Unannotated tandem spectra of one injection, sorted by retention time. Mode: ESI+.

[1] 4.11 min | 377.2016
strong (>30%): 227.130 277.216 209.119 163.115 295.226 181.125 245.142 179.143 145.101
medium (5-30%): 297.186 375.230 81.069 99.081 121.105

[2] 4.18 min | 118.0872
strong (>30%): 118.086
medium (5-30%): 117.959

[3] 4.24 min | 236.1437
strong (>30%): 142.124 136.053
medium (5-30%): 138.055 81.070 123.116 154.076 172.086 151.990 133.067 155.087 183.107 91.051 169.056 214.106

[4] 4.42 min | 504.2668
strong (>30%): 371.262 353.249
medium (5-30%): 389.270 335.241 502.281 372.265 407.278 406.303 367.157 197.136 157.101 422.293 161.098 411.255

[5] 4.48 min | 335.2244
strong (>30%): 335.224
medium (5-30%): 301.188 150.062 185.098 333.165 319.226 271.207 215.145 189.167 193.154 317.207 257.176 308.684 143.085

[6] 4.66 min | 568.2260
strong (>30%): 545.211 527.199 411.223 546.216
medium (5-30%): 429.235 447.246 393.212 547.211 528.205 448.246 412.230 509.192
weak (<5%): 465.254 355.265

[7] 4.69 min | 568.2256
strong (>30%): 545.209 527.199 411.224
medium (5-30%): 447.246 429.235 546.210 528.206 412.228 393.210 491.175 430.235 465.251
weak (<5%): 373.272 509.187

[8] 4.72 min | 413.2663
strong (>30%): 413.271
medium (5-30%): 411.275 171.080 295.210 393.278 186.120 159.119 411.227 411.250 182.103 109.104 249.150 293.178 259.168

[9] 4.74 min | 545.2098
strong (>30%): 429.302 527.204 545.216
medium (5-30%): 411.224 543.330 430.310 355.264 412.232 393.206 429.233 373.271 510.189 159.119 529.210

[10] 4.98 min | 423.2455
strong (>30%): 387.255 371.259 369.243 277.219 389.276 405.268 351.242 373.277
medium (5-30%): 295.230 323.264 179.146 189.113 355.262 353.246

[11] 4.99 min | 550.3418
strong (>30%): 399.332 381.317 417.335 550.334
medium (5-30%): 429.303 547.326 435.344 548.378 418.338 229.166 165.076 452.385 525.247 548.338

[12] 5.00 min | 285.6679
strong (>30%): 242.139 251.145 272.157 233.132 224.128 215.124 260.148 254.157
medium (5-30%): 263.161 119.087 197.112 196.093 203.062 190.092

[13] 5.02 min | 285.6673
strong (>30%): 260.149 251.143 224.127 242.140 233.131 272.158 254.148
medium (5-30%): 215.125 274.157 251.100 145.100 206.114 119.085 185.050

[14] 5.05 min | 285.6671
strong (>30%): 224.127 215.121 242.137 260.146 272.161 263.152 233.132 251.143 206.113 274.160
medium (5-30%): 197.110 161.135 147.118 283.158

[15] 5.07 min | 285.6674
strong (>30%): 224.127 215.125 251.145
medium (5-30%): 272.162 260.148 242.142 233.135 271.128 263.153 233.821 170.082 254.149 109.100 275.175

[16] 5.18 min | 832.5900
strong (>30%): 424.308 353.249 405.232 389.270 373.275 371.261 407.280 355.263 277.217 323.259 423.243
medium (5-30%): 425.309 335.241 295.230

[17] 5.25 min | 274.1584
strong (>30%): 233.131 272.157 263.155 227.130 215.122 195.141 224.134 256.162 147.117 274.156 121.099 250.137 255.162 204.007

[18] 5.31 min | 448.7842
strong (>30%): 447.260 446.284 355.263 437.274 429.231 446.780 431.278 419.261 410.263 411.221
medium (5-30%): 428.270 187.150 401.751 229.155

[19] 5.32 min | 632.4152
strong (>30%): 355.265 447.238 632.420 465.257 411.226 391.283 373.275 605.390
medium (5-30%): 448.246 605.903 429.229 222.118 356.264 193.124

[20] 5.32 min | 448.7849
strong (>30%): 437.780 437.276 446.282 447.260 446.783 411.224 428.273 355.267 410.265 429.236 419.767 429.283 159.120 95.085

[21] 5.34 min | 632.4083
strong (>30%): 632.413 447.244 429.227 355.266 465.255
medium (5-30%): 630.403 393.217 448.241 411.216 614.391 373.274 374.287 623.913 363.224

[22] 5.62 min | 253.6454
strong (>30%): 233.132 179.090
medium (5-30%): 224.133 224.104 226.124 185.136 151.063 176.191 239.183 251.143 193.040 192.139 242.136 106.058

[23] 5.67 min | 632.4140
strong (>30%): 355.265 632.412 465.253 373.274 447.245 429.230
medium (5-30%): 448.250 623.911 356.270 483.278 374.284 466.257 428.273 623.403

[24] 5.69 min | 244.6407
strong (>30%): 224.124 242.138 233.131
medium (5-30%): 170.087 196.099 81.069 203.064 206.115 232.768 193.109 242.095 135.084 211.119 171.118

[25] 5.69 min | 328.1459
strong (>30%): 328.143 298.134 268.118
medium (5-30%): 257.118 275.130 310.127 288.138 311.294 183.107 139.113 287.129 213.004 122.928 201.099

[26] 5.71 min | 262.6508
strong (>30%): 242.139 233.135 224.126
medium (5-30%): 184.092 251.145 213.085 134.076 207.052 261.130 215.121 206.113 151.070 165.084 167.071

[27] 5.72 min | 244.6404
strong (>30%): 242.137 224.129 233.132
medium (5-30%): 206.112 190.096 215.134 203.090 213.044 184.084 215.098 242.103 119.086 182.122 225.128

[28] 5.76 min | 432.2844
strong (>30%): 432.282 413.307 414.308
medium (5-30%): 416.324 400.323 430.304 377.243 227.181 131.086 355.257 412.289 173.130 415.317 357.278

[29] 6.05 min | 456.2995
strong (>30%): 421.266 439.273 135.117 165.096 453.363 403.243 454.291 413.268 201.090 163.114 85.028 437.263 454.199 251.197

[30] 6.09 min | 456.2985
strong (>30%): 439.282 421.260 193.129 339.245 165.128 454.257 454.315 113.097 253.203 403.256 217.122 443.284 278.222 422.252

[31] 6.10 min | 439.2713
strong (>30%): 437.196
medium (5-30%): 439.270 437.262 121.104 385.252 403.245 369.281 421.261 157.101 367.301 437.295 307.202 423.269 235.146

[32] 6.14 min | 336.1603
strong (>30%): 334.296 316.284
medium (5-30%): 317.215 255.218 136.052 334.242 275.200 290.230 281.192 207.141 318.254 156.056 332.100 129.066

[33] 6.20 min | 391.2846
strong (>30%): 355.263 373.277 391.281 337.255 374.279 356.262 371.260 211.148 389.310 165.091 353.247
medium (5-30%): 159.117 187.152 147.118

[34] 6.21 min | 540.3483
strong (>30%): 142.028
medium (5-30%): 399.331 537.344 147.119 135.119 161.138 506.363 537.307 175.149 503.340 223.171 400.330 520.349 538.434

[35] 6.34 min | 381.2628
strong (>30%): 381.262
medium (5-30%): 379.284 327.230 379.253 379.333 253.188 137.098 370.708 363.248 145.102 245.115 84.080 340.240 365.279

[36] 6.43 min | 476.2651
strong (>30%): 119.086 415.212 476.266 416.214 135.081
medium (5-30%): 281.142 120.090 474.317 459.303 442.322 237.156 157.101 441.323 249.168

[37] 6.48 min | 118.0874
strong (>30%): 118.087
medium (5-30%): 100.080

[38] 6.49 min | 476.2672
strong (>30%): 119.086 415.214 476.268 416.212
medium (5-30%): 135.082 281.143 473.295 233.078 415.157 462.324 239.163 474.330 129.058 157.072

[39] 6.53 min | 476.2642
strong (>30%): 415.212 119.086 476.268
medium (5-30%): 135.082 416.219 281.138 474.291 417.220 441.298 135.118 443.308 120.093 221.157 473.286

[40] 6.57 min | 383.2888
strong (>30%): 383.290
medium (5-30%): 329.254 347.262 131.089 367.300 133.101 381.251 213.035 135.116 213.168 348.267 363.252 91.056 201.166

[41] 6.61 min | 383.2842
strong (>30%): 383.288
medium (5-30%): 159.121 347.262 309.179 133.100 135.079 254.208 381.289 135.119 219.179 171.118 366.240 141.067 187.112

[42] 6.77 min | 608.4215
strong (>30%): 357.281 608.420 431.247 449.260
medium (5-30%): 413.238 467.272 358.284 432.252 447.243 215.181 450.262 414.242 161.134 396.233

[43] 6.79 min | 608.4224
strong (>30%): 357.283 608.423 449.259 413.239 431.251 467.271
medium (5-30%): 358.286 395.229 599.916 450.264 247.169 605.451 599.407 161.136

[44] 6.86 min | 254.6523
strong (>30%): 225.135 234.141
medium (5-30%): 171.086 199.064 216.128 239.099 189.050 157.072 178.095 95.085 164.079 243.157 233.133 246.152

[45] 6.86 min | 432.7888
strong (>30%): 412.274 431.251 357.281 421.782 421.284 413.241 412.779 403.274 358.290
medium (5-30%): 403.775 395.228 414.238 119.086 422.284

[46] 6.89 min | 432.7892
strong (>30%): 357.280 421.282 412.281 358.287 431.263 119.088 413.238 414.325 412.777 135.084 366.299 403.277
medium (5-30%): 395.227 414.250

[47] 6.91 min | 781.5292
strong (>30%): 357.281 307.265
medium (5-30%): 375.294 358.286 308.267 261.187 243.213
weak (<5%): 339.269 221.158 135.119

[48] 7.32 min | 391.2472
strong (>30%): 391.245
weak (<5%): 389.307 252.099 355.262 93.070 109.101 245.151 372.298 130.093 137.102 270.217 96.089 356.284 238.235

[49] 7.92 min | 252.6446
strong (>30%): 136.933 172.955 190.971 154.943
medium (5-30%): 135.120 154.921 182.127 187.151 244.250 176.962 149.103 181.125 193.960 79.054

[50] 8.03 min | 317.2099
strong (>30%): 317.210
medium (5-30%): 283.183 263.128 192.047
weak (<5%): 298.178 119.056 225.033 133.100 143.009 136.078 139.108 307.175 199.157 284.137

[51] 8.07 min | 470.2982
strong (>30%): 155.012 229.050 173.022
medium (5-30%): 98.985 327.290 468.310 470.299 395.254 467.331 297.279 156.019 230.059
weak (<5%): 95.084 428.214

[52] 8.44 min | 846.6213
strong (>30%): 546.355 487.282
medium (5-30%): 547.358 104.108 488.286
weak (<5%): 341.308 548.362 146.984

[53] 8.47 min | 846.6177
strong (>30%): 546.354 487.282
medium (5-30%): 547.357 104.107 488.286 341.307
weak (<5%): 548.361 146.983

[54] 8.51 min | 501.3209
strong (>30%): 501.320
medium (5-30%): 461.264 347.738
weak (<5%): 347.232 483.307 165.093 349.236 262.160 317.183 499.305 285.176 462.273 109.101 81.069

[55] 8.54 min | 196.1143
strong (>30%): 196.114 149.011 167.027
medium (5-30%): 131.004 135.119 121.100 105.069 185.029 173.122 168.025 172.034 149.098 136.109 150.018

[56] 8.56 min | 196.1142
strong (>30%): 196.114 131.004 167.022 149.013
medium (5-30%): 95.086 121.104 135.119 147.122 131.083 98.974 158.082 150.013 94.070 169.036

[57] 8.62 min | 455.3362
strong (>30%): 455.336
medium (5-30%): 453.369 115.036
weak (<5%): 452.370 421.330 223.172 195.144 407.200 144.110 178.037 201.132 419.312 435.293 250.774

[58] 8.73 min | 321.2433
strong (>30%): 321.241
weak (<5%): 276.131 105.069 283.268 152.139 261.141 89.061 270.131 267.212 135.086 217.076 296.183 311.207 164.145

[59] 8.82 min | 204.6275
strong (>30%): 193.119 149.013
medium (5-30%): 131.002 167.026 202.125 121.100 95.088 116.989 151.017 83.081 137.136 93.068 184.139 135.116

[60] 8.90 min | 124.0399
strong (>30%): 124.040 124.088
medium (5-30%): 123.093 123.057

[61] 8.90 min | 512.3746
strong (>30%): 348.245 341.308 510.395 348.747
medium (5-30%): 311.193 512.378 342.312 104.107 230.139 184.075 349.249 329.204 477.298 155.012

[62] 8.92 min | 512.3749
strong (>30%): 348.246 341.309 510.390 348.746
medium (5-30%): 342.312 512.373 311.191 184.076 104.108 349.249 329.203 477.302 230.135 495.307

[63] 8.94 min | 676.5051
strong (>30%): 351.253
medium (5-30%): 352.257 348.243 512.377 512.879
weak (<5%): 311.191

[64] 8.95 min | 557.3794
strong (>30%): 557.380
medium (5-30%): 555.368 145.090 313.276 95.084 555.437 223.166 519.412
weak (<5%): 554.360 539.356 541.405 543.412 538.368 159.114

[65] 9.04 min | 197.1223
strong (>30%): 149.014 131.003 167.026 197.121
medium (5-30%): 81.070 97.099 148.912 127.108 134.996 105.056 95.085 113.100 137.129 93.068

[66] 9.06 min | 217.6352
strong (>30%): 206.127 197.122 149.014 167.024 131.004
medium (5-30%): 81.070 130.985 137.131 95.083 215.132 143.068 149.134 151.124 119.077

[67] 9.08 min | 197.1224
strong (>30%): 167.022 149.013 197.123 131.003
medium (5-30%): 81.069 83.048 95.083 149.072 111.085 178.110 185.032 180.107 82.072 160.128

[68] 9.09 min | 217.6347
strong (>30%): 206.126 197.120 149.013 131.003
medium (5-30%): 167.025 81.070 135.116 93.070 153.007 109.106 197.241 123.117 134.999
weak (<5%): 100.991

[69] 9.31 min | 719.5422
strong (>30%): 377.268
medium (5-30%): 365.268 378.273 368.261 374.259 545.396 366.274 545.898 368.764 374.762 551.400
weak (<5%): 551.898 337.213 546.417

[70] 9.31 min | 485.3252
strong (>30%): 485.324
medium (5-30%): 483.308 132.103 482.358 86.097 262.158
weak (<5%): 483.362 449.384 447.345 469.338 313.215 110.036 175.107 465.305

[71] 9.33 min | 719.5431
strong (>30%): 377.267 365.268
medium (5-30%): 374.260 378.271 545.393 366.273 368.257 337.204 368.761 551.895 551.403
weak (<5%): 545.896 374.764 539.395

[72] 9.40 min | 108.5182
strong (>30%): 87.005 96.010
medium (5-30%): 86.007 105.031 77.998
weak (<5%): 99.070

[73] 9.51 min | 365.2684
strong (>30%): 365.268
medium (5-30%): 363.278 363.193 331.265 363.377
weak (<5%): 145.104 237.150 85.100 363.341 159.119 325.303 87.097 106.063 169.054

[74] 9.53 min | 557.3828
strong (>30%): 557.382
medium (5-30%): 555.370
weak (<5%): 555.447 369.336 445.243 207.138 235.132 554.418 145.103 539.371 554.346 536.364 554.378 189.127

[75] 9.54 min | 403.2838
strong (>30%): 403.284
medium (5-30%): 401.286 298.260
weak (<5%): 120.083 166.088 401.340 131.085 130.052 384.261 118.088 331.231 81.073 339.365 225.165

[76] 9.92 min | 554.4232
strong (>30%): 376.278 376.779
medium (5-30%): 339.224 554.420 244.152 357.232 377.278 131.003 340.226
weak (<5%): 223.053 395.253 321.209 358.236 149.012

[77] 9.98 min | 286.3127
strong (>30%): 286.314
medium (5-30%): 85.100 81.072 246.139 109.098
weak (<5%): 172.041 284.308 205.195

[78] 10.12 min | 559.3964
strong (>30%): 557.383 559.395
medium (5-30%): 556.369 557.445
weak (<5%): 541.390 131.087 539.372

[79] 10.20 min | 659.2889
strong (>30%): 659.288
medium (5-30%): 657.467 639.310
weak (<5%): 656.454 638.309 339.285 217.122 657.560 394.091 582.250 583.250 340.293 347.263 345.213

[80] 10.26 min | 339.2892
strong (>30%): 339.289 337.274

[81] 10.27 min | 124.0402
strong (>30%): 124.041
weak (<5%): 107.060

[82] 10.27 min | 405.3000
strong (>30%): 405.298
medium (5-30%): 166.089 120.081 121.088
weak (<5%): 387.327 358.316 403.280 403.258 109.101 403.421 123.117 139.079 363.284 175.156

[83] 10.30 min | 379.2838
strong (>30%): 379.283 377.268
weak (<5%): 331.219 297.223 377.212 343.265 339.281 123.081 377.735 250.315 101.114 155.090 187.146 377.158

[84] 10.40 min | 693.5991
strong (>30%): 351.289 365.305
medium (5-30%): 363.289 352.292 366.309
weak (<5%): 364.292 691.518

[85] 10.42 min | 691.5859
strong (>30%): 351.289 365.306
medium (5-30%): 352.294 363.289 689.494 366.308 364.290 689.450
weak (<5%): 688.564 688.452

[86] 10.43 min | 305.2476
strong (>30%): 305.245
medium (5-30%): 167.153 259.174 191.180 174.113 177.079 93.067 97.102 98.058 177.124 197.227 303.241 189.128 237.170

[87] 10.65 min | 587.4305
strong (>30%): 587.430 585.414
medium (5-30%): 569.421 584.402
weak (<5%): 585.492 585.349 207.104 585.307 207.139 319.232 570.432

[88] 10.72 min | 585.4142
strong (>30%): 585.413
medium (5-30%): 583.396
weak (<5%): 569.418 567.391 133.102 571.439 568.400 582.458 223.172 397.365 549.450 565.443 582.375 316.214

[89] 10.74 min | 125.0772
strong (>30%): 125.074 116.972 84.024 78.031

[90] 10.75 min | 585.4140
strong (>30%): 585.413
medium (5-30%): 583.399
weak (<5%): 95.084 279.238 547.451 139.117 299.138 104.108 371.308 416.360 251.201 582.522 319.222 205.158

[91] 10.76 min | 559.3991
strong (>30%): 559.397 557.381
medium (5-30%): 557.457 541.393
weak (<5%): 109.100 278.152 93.068 247.127 119.086 251.201 223.172 556.358

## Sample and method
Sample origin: Mus musculus
Instrument: maXis
Preparation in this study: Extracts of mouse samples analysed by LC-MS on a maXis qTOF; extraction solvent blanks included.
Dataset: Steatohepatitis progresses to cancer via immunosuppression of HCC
